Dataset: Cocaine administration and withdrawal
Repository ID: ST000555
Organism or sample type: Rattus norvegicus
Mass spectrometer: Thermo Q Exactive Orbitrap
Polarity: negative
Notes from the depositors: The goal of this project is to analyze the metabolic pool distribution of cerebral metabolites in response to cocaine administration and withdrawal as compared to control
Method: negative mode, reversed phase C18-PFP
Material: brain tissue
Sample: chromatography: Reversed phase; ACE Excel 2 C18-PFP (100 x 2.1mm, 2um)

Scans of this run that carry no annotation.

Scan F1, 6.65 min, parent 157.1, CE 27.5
157.1 100
139.0 6
113.0 4
100.9 2
110.9 1
113.9 1
127.9 1
102.0 1
141.9 1

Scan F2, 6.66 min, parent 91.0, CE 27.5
91.0 100
71.0 7
89.0 6
59.0 4

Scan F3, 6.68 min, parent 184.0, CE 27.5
165.0 100
89.0 72
139.0 65
166.1 24
98.9 18
140.1 17
151.0 16
141.1 15
109.0 12
153.1 11
96.9 11
69.0 9
100.9 9
154.9 8
121.1 5
163.0 5
93.1 5
147.4 4
98.1 3
57.5 2
114.1 2
122.0 2

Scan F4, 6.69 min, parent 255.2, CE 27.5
237.0 100
255.2 45
235.9 24
246.0 23
238.0 11
245.1 9
246.9 6
223.9 5
161.0 4
242.1 3
167.3 3
137.1 3
193.1 2
192.1 2
210.1 2
227.4 2

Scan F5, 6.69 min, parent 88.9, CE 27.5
89.0 100
88.1 4

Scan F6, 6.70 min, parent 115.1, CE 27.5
114.9 100
97.0 2
71.0 1

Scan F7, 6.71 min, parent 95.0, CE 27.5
94.9 100
94.2 12

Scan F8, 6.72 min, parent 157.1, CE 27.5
157.0 100
112.9 8
139.0 6
101.2 2
94.9 2
137.9 1
111.1 1
127.1 1

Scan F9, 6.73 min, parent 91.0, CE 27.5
90.9 100
70.9 9
58.9 6
89.0 4

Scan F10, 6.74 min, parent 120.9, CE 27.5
120.9 100
76.9 3
93.1 1
101.0 1

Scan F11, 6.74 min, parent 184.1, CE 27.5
138.9 100
165.0 74
88.9 39
140.1 22
109.1 19
141.1 17
167.0 15
124.9 14
154.9 13
101.1 10
153.1 9
165.8 9
92.0 7
150.9 7
123.1 5
169.0 4
174.0 4
136.8 3
92.8 3
99.0 3
156.0 3
73.9 3

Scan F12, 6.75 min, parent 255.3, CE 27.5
236.9 100
255.3 17
237.8 13
233.7 12
246.9 7
210.9 7
246.0 6
227.2 4
236.1 4
112.9 3
196.9 3
212.2 3
193.1 2
213.2 2
199.1 2

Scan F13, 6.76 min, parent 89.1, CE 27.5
88.9 100
88.0 8

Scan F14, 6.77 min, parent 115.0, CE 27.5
115.0 100
96.8 2
71.0 1

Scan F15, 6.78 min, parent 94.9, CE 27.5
94.9 100
94.0 12

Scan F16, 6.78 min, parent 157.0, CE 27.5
157.2 100
112.9 7
139.0 5
127.8 1
100.8 1
129.0 1
110.8 1
71.0 1
137.8 1
115.0 1
124.9 1
113.9 1

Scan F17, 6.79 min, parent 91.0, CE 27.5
90.9 100
71.0 7
59.0 5
88.9 4

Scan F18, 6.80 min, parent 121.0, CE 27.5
121.0 100
77.0 3
92.8 2

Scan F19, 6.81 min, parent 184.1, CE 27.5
165.1 100
139.0 63
93.1 31
140.0 29
88.9 28
141.1 25
109.1 17
125.0 15
166.1 13
68.8 12
174.1 11
101.1 11
92.2 10
137.1 8
167.0 7
155.6 7
57.0 6
96.0 5
122.0 4
123.0 3
80.8 2
113.9 2

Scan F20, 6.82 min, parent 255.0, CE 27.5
236.9 100
255.0 50
235.9 15
211.0 14
233.0 13
219.0 11
245.3 11
199.0 9
228.8 7
213.3 7
246.2 7
183.0 5
161.8 5
179.2 5
212.5 4
209.9 4
154.0 3
181.3 3
235.2 3
191.9 3
197.1 3
149.1 2

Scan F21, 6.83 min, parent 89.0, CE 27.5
88.9 100
88.2 7

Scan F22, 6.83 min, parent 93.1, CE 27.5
92.9 100

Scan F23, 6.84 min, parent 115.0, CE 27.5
115.0 100
97.0 2
70.9 2
87.0 1

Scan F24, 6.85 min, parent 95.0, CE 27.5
94.8 100
94.1 11

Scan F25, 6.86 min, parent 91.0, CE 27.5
91.0 100
70.9 9
59.1 7
89.0 5

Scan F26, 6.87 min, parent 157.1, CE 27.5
157.1 100
138.9 9
113.0 9
111.1 3
101.1 2
95.1 1
112.1 1
140.1 1
129.0 1
99.0 1
113.9 1

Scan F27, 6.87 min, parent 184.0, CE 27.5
165.0 100
139.0 83
109.1 56
88.9 55
68.9 35
137.0 27
122.9 22
155.0 20
93.2 18
141.0 17
91.9 11
125.1 10
168.4 10
184.1 8
140.0 7
102.1 5
110.1 4
95.0 4
103.0 4
97.0 4
126.1 3
101.2 3

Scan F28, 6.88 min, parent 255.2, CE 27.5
236.8 100
255.5 21
246.9 12
210.9 12
238.4 8
245.1 7
193.0 7
246.3 6
136.9 6
222.1 5
209.9 5
212.0 4
225.8 3
194.7 3
237.6 3
215.2 2

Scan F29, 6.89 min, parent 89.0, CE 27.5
89.0 100

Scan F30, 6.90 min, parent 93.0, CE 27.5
92.9 100

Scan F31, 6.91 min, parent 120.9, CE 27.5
120.9 100
77.0 4
93.1 1

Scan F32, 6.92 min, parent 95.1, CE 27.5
95.0 100
93.9 13

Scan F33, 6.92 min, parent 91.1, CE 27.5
91.0 100
71.0 6
89.0 4
58.9 3

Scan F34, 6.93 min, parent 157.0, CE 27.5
157.0 100
113.1 9
139.0 6
100.9 2
140.2 1
112.2 1
138.0 1
83.0 1
85.0 1

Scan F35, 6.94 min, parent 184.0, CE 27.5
165.0 100
139.1 56
89.1 50
166.1 31
138.4 22
109.1 14
141.0 14
101.1 14
93.1 10
97.0 9
155.2 8
152.9 8
167.1 8
125.9 7
124.9 7
121.2 7
110.4 6
153.8 6
114.1 5
92.0 5
142.2 5
69.1 5

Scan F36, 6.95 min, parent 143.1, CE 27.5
142.9 100
99.0 6
125.1 4
98.1 2
113.1 1
114.0 1

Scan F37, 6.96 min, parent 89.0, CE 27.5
88.9 100

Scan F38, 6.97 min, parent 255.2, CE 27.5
237.0 100
254.9 45
236.0 43
245.7 26
211.1 18
244.8 16
240.1 8
247.0 7
240.9 7
194.1 5
198.8 5
237.7 4
140.9 4
224.8 4
183.2 3
113.1 3
234.0 2
208.9 2
178.1 2

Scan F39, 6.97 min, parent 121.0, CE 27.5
121.0 100
76.9 4
101.0 1

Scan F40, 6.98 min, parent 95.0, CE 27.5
95.0 100
77.0 1

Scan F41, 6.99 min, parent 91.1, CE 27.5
90.9 100
71.0 6
58.9 4
89.0 3

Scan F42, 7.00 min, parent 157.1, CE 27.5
157.1 100
113.0 11
139.1 6
111.1 2
100.9 2
138.2 2
127.1 1
97.2 1
98.9 1
112.0 1
95.2 1
115.1 1
87.1 1
71.0 1
102.0 1

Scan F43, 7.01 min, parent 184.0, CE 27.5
164.9 100
88.9 85
139.0 72
154.8 24
108.9 22
140.8 21
120.8 19
101.0 12
147.1 11
112.8 10
72.9 10
167.0 8
85.0 8
93.2 7
151.0 7
166.1 7
174.8 7
146.2 7
59.3 7
105.9 6
137.3 6
139.9 6

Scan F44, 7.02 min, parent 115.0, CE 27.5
115.0 100
96.9 4
87.1 1
73.0 1

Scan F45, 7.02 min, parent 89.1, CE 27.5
89.0 100
87.9 8

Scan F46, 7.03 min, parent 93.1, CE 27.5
92.9 100
91.1 1

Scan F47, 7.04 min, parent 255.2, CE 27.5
236.8 100
255.2 64
246.0 43
236.0 39
245.2 23
246.9 17
211.2 15
138.9 9
198.9 9
238.0 6
233.6 5
232.9 5
232.0 4
175.3 4
210.2 3
211.9 3
226.3 3
194.1 3

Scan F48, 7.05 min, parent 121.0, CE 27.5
120.9 100
92.9 3
77.0 1

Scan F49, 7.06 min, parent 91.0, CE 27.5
91.0 100
70.9 6
88.9 5
59.0 5

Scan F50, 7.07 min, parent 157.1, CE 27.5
157.0 100
139.0 8
113.1 7
111.1 1
112.0 1
138.0 1
114.0 1
127.0 1
82.9 1

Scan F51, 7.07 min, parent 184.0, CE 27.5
165.1 100
88.9 90
139.1 84
109.1 38
101.1 33
93.1 28
166.1 24
141.1 21
124.8 20
140.0 19
120.9 17
68.9 17
155.0 14
97.1 11
72.9 10
163.1 8
152.0 7
56.9 6
156.0 5
153.0 5
132.7 4
74.8 3

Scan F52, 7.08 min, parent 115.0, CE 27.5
115.0 100
97.1 3
70.9 2
86.0 1
75.0 1

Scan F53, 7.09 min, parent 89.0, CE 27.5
88.8 100

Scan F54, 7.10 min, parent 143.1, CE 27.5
143.1 100
125.0 6
99.0 2
113.1 2
106.0 1
97.9 1
110.9 1
115.2 1
113.9 1
85.1 1

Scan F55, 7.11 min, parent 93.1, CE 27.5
92.9 100
61.0 1
90.0 1

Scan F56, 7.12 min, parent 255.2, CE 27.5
236.9 100
255.1 69
211.0 35
235.8 32
246.1 19
238.2 18
247.0 15
226.1 10
135.1 7
231.8 6
142.1 4
209.1 3
227.0 3
197.1 3
224.9 2
232.9 2
169.0 2
147.3 2
228.2 2

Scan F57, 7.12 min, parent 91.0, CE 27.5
91.0 100
71.0 9
59.0 7
88.9 4

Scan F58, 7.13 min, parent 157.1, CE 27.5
157.0 100
112.9 7
139.0 3
111.0 2
95.0 2
129.1 2
127.1 1
112.0 1
99.0 1
97.1 1
101.0 1
116.9 1

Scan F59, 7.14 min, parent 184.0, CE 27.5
165.0 100
88.9 77
139.1 73
165.9 24
100.7 16
125.0 10
96.8 8
140.1 8
153.1 6
57.0 6
109.1 5
92.2 4
73.1 4
175.0 4
110.1 4
123.2 4
147.3 3
111.2 3
71.0 3
155.2 3
141.0 3
124.0 3

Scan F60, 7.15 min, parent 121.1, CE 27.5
121.0 100
76.9 2

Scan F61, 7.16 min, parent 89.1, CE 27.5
88.9 100
70.9 1

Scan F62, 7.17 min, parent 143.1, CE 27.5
143.1 100
99.0 5
125.1 3
114.0 2
97.9 1
112.1 1
97.0 1

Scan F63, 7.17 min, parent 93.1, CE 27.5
92.9 100
